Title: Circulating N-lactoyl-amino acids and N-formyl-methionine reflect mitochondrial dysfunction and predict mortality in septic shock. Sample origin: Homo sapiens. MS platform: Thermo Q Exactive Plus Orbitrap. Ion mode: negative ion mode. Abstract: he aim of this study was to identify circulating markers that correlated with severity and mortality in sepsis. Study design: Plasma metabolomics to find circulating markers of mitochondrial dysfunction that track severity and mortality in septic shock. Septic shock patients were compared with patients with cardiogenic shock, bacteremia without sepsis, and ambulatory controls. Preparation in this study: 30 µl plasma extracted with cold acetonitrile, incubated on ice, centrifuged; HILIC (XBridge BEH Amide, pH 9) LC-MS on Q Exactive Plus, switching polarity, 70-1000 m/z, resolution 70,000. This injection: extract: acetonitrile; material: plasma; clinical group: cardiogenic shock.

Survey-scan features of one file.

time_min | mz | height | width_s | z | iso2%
8.08 | 91.030 | 1.7e5 | 43 | - | -
8.08 | 375.067 | 9.1e4 | 16 | - | -
8.08 | 347.216 | 8.4e4 | 10 | - | -
8.08 | 156.078 | 7.6e4 | 14 | - | -
8.08 | 174.102 | 7.5e4 | 15 | - | -
8.08 | 327.177 | 6.3e4 | 10 | - | -
8.08 | 359.093 | 6.1e4 | 14 | - | -
8.08 | 451.202 | 6.0e4 | 12 | - | -
8.08 | 178.060 | 5.7e4 | 14 | - | -
8.08 | 171.075 | 4.4e4 | 20 | - | -
8.08 | 311.146 | 3.8e4 | 14 | - | -
8.08 | 216.135 | 3.7e4 | 12 | - | -
8.08 | 127.051 | 3.4e4 | 113 | - | -
8.10 | 155.046 | 1.2e5 | 105 | - | -
8.12 | 271.082 | 1.2e5 | 16 | - | -
8.12 | 189.125 | 7.9e4 | 11 | - | -
8.12 | 231.063 | 4.3e4 | 15 | - | -
8.12 | 155.066 | 4.3e4 | 26 | - | -
8.14 | 145.062 | 2.6e5 | 30 | - | -
8.14 | 341.192 | 1.6e5 | 11 | - | -
8.14 | 128.035 | 8.2e4 | 381 | - | -
8.14 | 193.035 | 4.8e4 | 89 | - | -
8.14 | 398.124 | 3.1e4 | 28 | - | -
8.16 | 159.114 | 4.2e5 | 10 | 1 | -
8.16 | 423.195 | 4.0e4 | 12 | - | -
8.16 | 191.011 | 3.5e4 | 22 | - | -
8.18 | 146.102 | 7.4e5 | 12 | 1 | -
8.18 | 325.162 | 1.1e5 | 14 | 1 | -
8.18 | 107.046 | 8.8e4 | 89 | - | -
8.18 | 230.076 | 6.8e4 | 15 | - | -
8.18 | 118.051 | 5.5e4 | 81 | - | -
8.18 | 131.046 | 5.2e4 | 36 | - | -
8.18 | 331.182 | 4.9e4 | 15 | - | -
8.18 | 361.111 | 3.6e4 | 14 | - | -
8.18 | 197.093 | 3.5e4 | 28 | - | -
8.20 | 319.064 | 5.6e5 | 15 | 1 | 7
8.20 | 185.091 | 1.7e5 | 15 | - | -
8.20 | 313.186 | 1.4e5 | 12 | 1 | -
8.20 | 265.057 | 1.2e5 | 18 | - | -
8.20 | 146.966 | 9.3e4 | 76 | - | -
8.20 | 131.035 | 8.6e4 | 304 | - | -
8.20 | 313.090 | 7.3e4 | 12 | - | -
8.20 | 267.094 | 6.9e4 | 16 | - | -
8.20 | 299.170 | 6.3e4 | 19 | - | -
8.20 | 331.100 | 4.1e4 | 12 | - | -
8.20 | 229.081 | 4.1e4 | 16 | - | -
8.20 | 309.105 | 3.6e4 | 16 | - | -
8.20 | 177.040 | 3.6e4 | 451 | - | -
8.20 | 203.057 | 3.2e4 | 24 | - | -
8.20 | 349.097 | 3.1e4 | 19 | - | -
8.23 | 145.092 | 8.2e4 | 15 | - | -
8.23 | 347.060 | 4.8e4 | 19 | - | -
8.25 | 227.102 | 2.5e5 | 24 | 1 | -
8.25 | 112.015 | 3.9e4 | 224 | - | -
8.27 | 201.027 | 3.1e4 | 95 | - | -
8.35 | 191.011 | 3.7e4 | 23 | - | -
8.50 | 126.031 | 4.1e4 | 502 | - | -
8.54 | 191.011 | 5.6e4 | 27 | - | -
8.54 | 411.043 | 3.5e4 | 279 | - | -
8.74 | 191.011 | 8.2e4 | 21 | - | -
8.78 | 91.030 | 1.6e5 | 6 | - | -
8.81 | 205.035 | 4.2e4 | 91 | - | -
8.89 | 343.004 | 6.2e4 | 58 | - | -
8.91 | 344.013 | 5.3e4 | 48 | - | -
8.91 | 200.955 | 3.9e4 | 247 | - | -
8.94 | 78.959 | 4.6e5 | 350 | - | -
8.96 | 91.030 | 1.7e5 | 19 | - | -
9.02 | 191.029 | 9.8e4 | 72 | - | -
9.02 | 344.017 | 7.1e4 | 57 | - | -
9.02 | 461.965 | 6.0e4 | 69 | - | -
9.04 | 209.030 | 6.3e4 | 92 | - | -
9.06 | 342.000 | 5.9e5 | 57 | - | -
9.06 | 190.036 | 1.5e5 | 74 | - | -
9.06 | 463.954 | 1.2e5 | 65 | - | -
9.06 | 590.005 | 3.9e4 | 51 | - | -
9.06 | 710.979 | 3.4e4 | 42 | - | -
9.09 | 200.986 | 1.2e5 | 140 | - | -
9.11 | 300.005 | 3.7e4 | 55 | - | -
9.11 | 567.939 | 3.1e4 | 62 | - | -
9.13 | 346.000 | 1.9e5 | 53 | - | -
9.13 | 294.994 | 1.0e5 | 57 | - | -
9.13 | 191.012 | 9.9e4 | 57 | - | -
9.13 | 343.978 | 5.7e4 | 45 | - | -
9.13 | 273.891 | 5.1e4 | 69 | - | -
9.13 | 142.051 | 4.1e4 | 521 | - | -
9.13 | 688.997 | 3.1e4 | 53 | - | -
9.17 | 193.024 | 1.9e5 | 81 | 1 | -
9.17 | 425.998 | 1.5e5 | 66 | 1 | -
9.17 | 543.968 | 3.4e4 | 65 | - | -
9.19 | 508.001 | 7.2e4 | 65 | - | -
9.19 | 485.936 | 5.1e4 | 68 | - | -
9.19 | 465.991 | 4.7e4 | 66 | - | -
9.19 | 191.032 | 3.5e4 | 70 | - | -
9.19 | 583.913 | 3.3e4 | 64 | - | -
9.22 | 190.933 | 6.1e4 | 10 | - | -
9.22 | 112.012 | 4.9e4 | 91 | - | -
9.30 | 116.929 | 7.4e5 | 150 | - | -
9.35 | 165.019 | 4.6e4 | 442 | - | -
9.39 | 111.009 | 7.9e5 | 48 | - | -
9.41 | 191.108 | 4.7e4 | 25 | - | -
